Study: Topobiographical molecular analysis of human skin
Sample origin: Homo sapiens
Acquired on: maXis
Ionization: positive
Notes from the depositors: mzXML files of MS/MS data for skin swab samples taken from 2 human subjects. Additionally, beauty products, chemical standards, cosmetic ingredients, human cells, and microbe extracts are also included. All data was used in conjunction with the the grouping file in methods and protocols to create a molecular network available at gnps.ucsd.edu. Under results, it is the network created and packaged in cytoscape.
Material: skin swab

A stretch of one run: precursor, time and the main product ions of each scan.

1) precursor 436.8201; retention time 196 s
**dominant (> 20 %)** 133.087 / 177.112 / 188.100 / 210.116 / 221.138 / 232.127 / 243.150 / 392.748 / 393.237 / 428.265 / 428.760 / 435.203 / 435.239
**intermediate (5–20 %)** 166.089

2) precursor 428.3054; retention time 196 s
**dominant (> 20 %)** 133.087 / 134.088 / 155.100 / 177.113 / 185.112 / 199.126 / 221.138 / 233.072 / 243.149 / 265.167 / 309.196 / 411.275 / 426.254
**intermediate (5–20 %)** 186.118

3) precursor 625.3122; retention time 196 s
**dominant (> 20 %)** 181.050 / 265.143 / 343.101
**intermediate (5–20 %)** 137.062 / 171.112 / 182.055 / 199.062 / 199.104 / 247.134 / 266.146 / 350.726 / 365.134 / 622.318 / 625.313

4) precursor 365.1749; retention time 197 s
**dominant (> 20 %)** 142.077 / 243.097 / 251.199 / 276.146 / 291.153 / 308.225 / 309.143 / 310.207 / 326.231 / 327.234 / 349.184 / 363.145 / 363.177 / 363.219

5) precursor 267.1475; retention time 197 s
**dominant (> 20 %)** 111.079 / 128.060 / 133.051 / 139.072 / 158.068 / 181.087 / 191.107 / 193.124 / 227.112 / 231.145 / 233.196 / 245.045 / 249.147 / 265.141

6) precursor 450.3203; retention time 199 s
**dominant (> 20 %)** 124.085 / 133.085 / 177.112 / 199.125 / 209.083 / 221.139 / 243.149 / 265.162 / 287.184 / 288.053
**intermediate (5–20 %)** 291.135 / 413.288 / 441.261 / 448.197

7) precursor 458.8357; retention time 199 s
**dominant (> 20 %)** 133.085 / 232.135 / 245.192 / 251.133 / 251.160 / 252.203 / 317.705 / 416.802 / 423.235 / 425.213 / 441.178 / 450.275 / 450.779 / 457.237

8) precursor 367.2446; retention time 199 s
**dominant (> 20 %)** 365.135
**intermediate (5–20 %)** 121.038 / 195.094 / 251.125 / 252.128 / 291.159 / 309.168 / 310.168 / 365.192
**minor (≤ 5 %)** 221.121 / 225.043 / 349.176 / 350.168

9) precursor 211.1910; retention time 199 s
**dominant (> 20 %)** 105.032 / 105.071 / 149.060
**intermediate (5–20 %)** 99.045 / 106.072 / 107.083 / 119.089 / 133.103 / 150.062 / 161.064 / 175.150 / 191.109 / 193.120 / 193.160

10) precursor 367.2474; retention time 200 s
**dominant (> 20 %)** 365.135 / 365.197
**intermediate (5–20 %)** 109.062 / 207.095 / 251.124 / 252.123 / 309.167 / 349.204
**minor (≤ 5 %)** 167.040 / 188.104 / 361.221

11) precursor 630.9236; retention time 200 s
**dominant (> 20 %)** 133.087 / 149.059 / 217.100 / 327.135 / 349.181 / 365.142 / 393.212 / 457.237 / 619.874 / 620.381 / 622.847 / 628.379 / 628.883 / 629.380

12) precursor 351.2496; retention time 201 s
**dominant (> 20 %)** 165.009 / 167.995 / 191.104 / 223.094 / 235.093 / 265.091 / 274.091 / 289.113 / 294.143 / 333.182 / 342.667 / 349.123 / 349.163 / 349.199
